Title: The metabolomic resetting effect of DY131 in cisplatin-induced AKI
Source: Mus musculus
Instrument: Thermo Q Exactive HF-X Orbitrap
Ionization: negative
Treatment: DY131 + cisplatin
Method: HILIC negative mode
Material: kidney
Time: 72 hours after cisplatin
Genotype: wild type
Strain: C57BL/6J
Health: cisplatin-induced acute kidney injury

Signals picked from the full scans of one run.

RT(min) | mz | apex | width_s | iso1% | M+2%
6.69 | 214.048 | 1.4e5 | 4 | - | -
6.69 | 129.055 | 9.0e4 | 7 | - | -
6.69 | 261.037 | 6.9e4 | 10 | - | -
6.69 | 172.097 | 1.3e4 | 5 | - | -
6.69 | 339.096 | 1.1e4 | 4 | - | -
6.70 | 159.065 | 1.3e5 | 5 | - | -
6.70 | 207.014 | 1.2e5 | 5 | - | -
6.70 | 156.065 | 3.9e4 | 6 | - | -
6.70 | 163.024 | 2.9e4 | 8 | - | -
6.70 | 235.953 | 2.3e4 | 6 | - | -
6.70 | 160.910 | 1.8e4 | 5 | - | -
6.72 | 164.011 | 1.7e4 | 6 | - | -
6.73 | 369.098 | 7.5e4 | 4 | - | -
6.73 | 166.983 | 2.8e4 | 4 | - | -
6.75 | 383.114 | 8.3e4 | 10 | - | -
6.75 | 85.003 | 7.1e4 | 7 | - | -
6.75 | 168.980 | 6.5e4 | 5 | - | -
6.76 | 257.042 | 2.3e5 | 4 | - | -
6.76 | 228.064 | 2.0e5 | 5 | - | -
6.76 | 256.095 | 1.4e5 | 5 | - | -
6.76 | 398.118 | 8.0e4 | 5 | - | -
6.76 | 96.968 | 5.5e4 | 5 | - | -
6.76 | 284.090 | 4.3e4 | 5 | - | -
6.76 | 96.008 | 4.2e4 | 37 | - | -
6.78 | 210.053 | 2.2e5 | 5 | - | -
6.78 | 197.021 | 1.9e5 | 5 | - | -
6.78 | 120.037 | 1.2e5 | 276 | - | -
6.78 | 143.070 | 6.2e4 | 6 | - | -
6.78 | 173.081 | 3.2e4 | 6 | - | -
6.78 | 91.029 | 3.1e4 | 9 | - | -
6.79 | 116.070 | 1.1e5 | 12 | - | -
6.79 | 158.081 | 4.6e4 | 7 | - | -
6.82 | 144.065 | 1.4e5 | 6 | - | -
6.84 | 367.105 | 2.0e5 | 4 | - | -
6.86 | 159.029 | 2.0e5 | 4 | - | -
6.86 | 177.039 | 7.0e4 | 7 | - | -
6.86 | 221.066 | 6.9e4 | 12 | - | -
6.86 | 127.896 | 5.1e4 | 38 | - | -
6.86 | 166.983 | 4.4e4 | 6 | - | -
6.87 | 309.170 | 5.1e4 | 8 | - | -
6.87 | 105.018 | 4.2e4 | 19 | - | -
6.87 | 320.038 | 4.0e4 | 7 | - | -
6.87 | 79.956 | 3.3e4 | 9 | - | -
6.89 | 267.011 | 2.6e5 | 5 | - | -
6.89 | 78.958 | 2.2e5 | 7 | - | -
6.89 | 140.011 | 2.1e5 | 4 | - | -
6.89 | 323.037 | 1.8e5 | 12 | - | -
6.89 | 152.995 | 1.4e5 | 5 | - | -
6.89 | 275.031 | 1.1e5 | 4 | - | -
6.89 | 467.059 | 4.9e4 | 4 | - | -
6.90 | 317.068 | 1.9e5 | 4 | - | -
6.90 | 224.040 | 8.7e4 | 4 | - | -
6.92 | 572.080 | 2.7e5 | 4 | - | -
6.92 | 199.000 | 1.0e5 | 6 | - | -
6.92 | 153.990 | 5.4e4 | 5 | - | -
6.96 | 145.560 | 7.7e4 | 5 | - | -
6.96 | 244.013 | 5.1e4 | 5 | - | -
6.98 | 615.066 | 9.1e4 | 4 | - | -
6.98 | 331.055 | 8.3e4 | 5 | - | -
6.98 | 228.048 | 8.1e4 | 5 | - | -
6.98 | 100.039 | 4.7e4 | 5 | - | -
6.98 | 109.039 | 4.6e4 | 37 | - | -
6.98 | 186.040 | 3.8e4 | 11 | - | -
6.99 | 337.063 | 1.4e5 | 5 | - | -
6.99 | 171.102 | 1.1e5 | 27 | - | -
6.99 | 380.058 | 7.0e4 | 9 | - | -
6.99 | 353.037 | 5.5e4 | 6 | - | -
6.99 | 207.014 | 4.4e4 | 6 | - | -
6.99 | 488.162 | 3.8e4 | 4 | - | -
6.99 | 245.970 | 3.5e4 | 6 | - | -
6.99 | 249.054 | 2.8e4 | 6 | - | -
7.01 | 359.045 | 6.7e4 | 5 | - | -
7.02 | 131.034 | 1.1e5 | 12 | - | -
7.02 | 386.139 | 6.0e4 | 4 | - | -
7.04 | 483.043 | 4.7e4 | 4 | - | -
7.05 | 160.024 | 1.8e5 | 6 | - | -
7.05 | 200.056 | 5.4e4 | 4 | - | -
7.05 | 159.065 | 2.8e4 | 9 | - | -
7.05 | 233.154 | 1.8e4 | 6 | - | -
7.07 | 206.154 | 3.4e4 | 36 | - | -
7.07 | 144.066 | 2.7e4 | 4 | - | -
7.07 | 417.571 | 2.4e4 | 5 | - | -
7.09 | 204.050 | 7.9e4 | 5 | - | -
7.09 | 229.011 | 3.0e4 | 4 | - | -
7.10 | 236.987 | 1.9e5 | 8 | - | -
7.10 | 300.120 | 5.6e4 | 4 | - | -
7.10 | 85.003 | 5.5e4 | 7 | - | -
7.10 | 301.065 | 3.4e4 | 6 | - | -
7.10 | 71.013 | 1.4e4 | 7 | - | -
7.12 | 287.049 | 1.4e5 | 5 | - | -
7.12 | 314.965 | 6.2e4 | 7 | - | -
7.12 | 235.991 | 4.9e4 | 8 | - | -
7.12 | 247.971 | 2.8e4 | 8 | - | -
7.12 | 327.001 | 2.4e4 | 7 | - | -
7.12 | 293.176 | 1.8e4 | 30 | - | -
7.13 | 190.035 | 2.9e4 | 7 | - | -
7.13 | 172.024 | 2.8e4 | 6 | - | -
7.13 | 158.081 | 2.3e4 | 17 | - | -
7.13 | 160.910 | 1.9e4 | 30 | - | -
7.13 | 321.130 | 1.6e4 | 6 | - | -
7.15 | 226.048 | 2.0e5 | 4 | - | -
7.15 | 300.085 | 1.6e5 | 3 | - | -
7.15 | 261.109 | 8.5e4 | 5 | - | -
7.15 | 619.069 | 7.8e4 | 4 | - | -
7.15 | 112.998 | 7.4e4 | 22 | - | -
7.15 | 157.122 | 5.9e4 | 23 | - | -
7.15 | 214.996 | 4.9e4 | 4 | - | -
7.15 | 455.098 | 3.2e4 | 6 | - | -
7.15 | 336.024 | 2.9e4 | 6 | - | -
7.15 | 297.243 | 2.5e4 | 8 | - | -
7.15 | 209.045 | 1.4e4 | 19 | - | -
7.16 | 196.985 | 1.5e5 | 5 | - | -
7.16 | 245.077 | 1.3e5 | 7 | - | -
7.16 | 203.030 | 1.2e5 | 4 | - | -
7.16 | 262.093 | 6.5e4 | 4 | - | -
7.16 | 323.037 | 2.6e4 | 7 | - | -
7.16 | 96.008 | 2.6e4 | 10 | - | -
7.16 | 93.008 | 1.6e4 | 7 | - | -
7.18 | 116.070 | 1.4e5 | 10 | - | -
7.18 | 156.990 | 1.2e5 | 62 | - | -
7.18 | 142.050 | 1.1e5 | 6 | - | -
7.19 | 112.050 | 1.2e5 | 128 | - | -
7.19 | 163.024 | 5.5e4 | 6 | - | -
7.19 | 616.069 | 3.2e4 | 5 | - | -
7.19 | 374.050 | 1.5e4 | 8 | - | -
7.19 | 188.056 | 1.4e4 | 9 | - | -
7.19 | 214.832 | 1.2e4 | 9 | - | -
7.21 | 490.014 | 6.5e4 | 4 | - | -
7.21 | 174.991 | 5.0e4 | 18 | - | -
7.21 | 280.236 | 3.8e4 | 20 | - | -
7.21 | 168.077 | 3.2e4 | 11 | - | -
7.21 | 211.996 | 2.5e4 | 7 | - | -
7.21 | 264.108 | 2.1e4 | 7 | - | -
7.21 | 153.029 | 1.8e4 | 11 | - | -
7.21 | 247.039 | 1.4e4 | 6 | - | -
7.21 | 149.944 | 1.1e4 | 8 | - | -
7.22 | 226.995 | 5.2e4 | 6 | - | -
7.22 | 169.061 | 1.6e4 | 23 | - | -
7.22 | 333.059 | 1.0e4 | 6 | - | -
7.24 | 140.011 | 5.1e4 | 6 | - | -
7.24 | 799.163 | 2.3e4 | 4 | - | -
7.24 | 189.051 | 2.1e4 | 4 | - | -
7.26 | 231.062 | 2.5e4 | 5 | - | -
7.26 | 235.953 | 2.5e4 | 6 | - | -
7.26 | 164.034 | 1.7e4 | 30 | - | -
7.26 | 199.133 | 1.4e4 | 7 | - | -
7.26 | 202.025 | 1.2e4 | 7 | - | -
7.27 | 542.081 | 9.7e4 | 5 | - | -
7.27 | 418.041 | 8.1e4 | 10 | - | -
7.27 | 172.957 | 7.2e4 | 13 | - | -
7.27 | 543.065 | 6.8e4 | 5 | - | -
7.27 | 243.027 | 4.5e4 | 5 | - | -
7.27 | 563.033 | 3.7e4 | 5 | - | -
7.27 | 159.065 | 2.6e4 | 17 | - | -
7.27 | 196.993 | 1.7e4 | 7 | - | -
7.27 | 338.048 | 1.4e4 | 5 | - | -
7.27 | 183.102 | 1.2e4 | 7 | - | -
7.27 | 225.149 | 1.0e4 | 5 | - | -
7.29 | 154.061 | 1.8e5 | 24 | - | -
7.29 | 296.037 | 7.8e4 | 6 | - | -
7.29 | 298.033 | 3.4e4 | 7 | - | -
7.30 | 247.093 | 7.1e4 | 5 | - | -
7.32 | 112.936 | 2.4e5 | 6 | - | -
7.32 | 329.011 | 1.4e5 | 5 | - | -
7.32 | 257.007 | 1.3e5 | 6 | - | -
7.32 | 260.052 | 6.3e4 | 3 | - | -
7.32 | 330.061 | 4.1e4 | 6 | - | -
7.32 | 237.966 | 2.8e4 | 4 | - | -
7.32 | 418.543 | 2.5e4 | 8 | - | -
7.32 | 231.941 | 2.4e4 | 4 | - | -
7.32 | 449.080 | 2.1e4 | 8 | - | -
7.32 | 330.997 | 1.5e4 | 5 | - | -
7.32 | 237.091 | 1.4e4 | 11 | - | -
7.32 | 301.067 | 1.1e4 | 6 | - | -
7.33 | 307.115 | 1.1e5 | 5 | 13 | -
7.33 | 114.018 | 1.0e5 | 52 | - | -
7.33 | 158.009 | 8.3e4 | 5 | - | -
7.33 | 274.104 | 3.6e4 | 6 | - | -
7.33 | 258.038 | 3.2e4 | 4 | - | -
7.33 | 172.097 | 1.7e4 | 15 | - | -
7.33 | 286.015 | 1.6e4 | 6 | - | -
7.35 | 188.962 | 2.0e5 | 9 | - | -
7.35 | 234.061 | 1.4e5 | 5 | - | -
7.35 | 168.005 | 1.1e5 | 7 | - | -
7.35 | 282.944 | 7.0e4 | 6 | - | -
7.35 | 210.910 | 6.1e4 | 9 | - | -
7.35 | 222.977 | 5.5e4 | 5 | - | -
7.35 | 266.940 | 4.7e4 | 10 | - | -
7.35 | 388.095 | 4.1e4 | 6 | - | -
7.35 | 447.066 | 3.9e4 | 5 | - | -
7.35 | 192.988 | 2.4e4 | 4 | - | -
7.35 | 321.130 | 2.2e4 | 6 | - | -
7.35 | 396.115 | 2.1e4 | 4 | - | -
7.35 | 212.998 | 1.7e4 | 6 | - | -
7.35 | 212.834 | 1.2e4 | 9 | - | -
7.37 | 219.062 | 4.4e4 | 5 | - | -
7.37 | 202.035 | 4.1e4 | 4 | - | -
7.37 | 242.936 | 3.9e4 | 8 | - | -
7.37 | 578.042 | 2.4e4 | 9 | - | -
7.38 | 573.075 | 1.2e5 | 6 | - | -
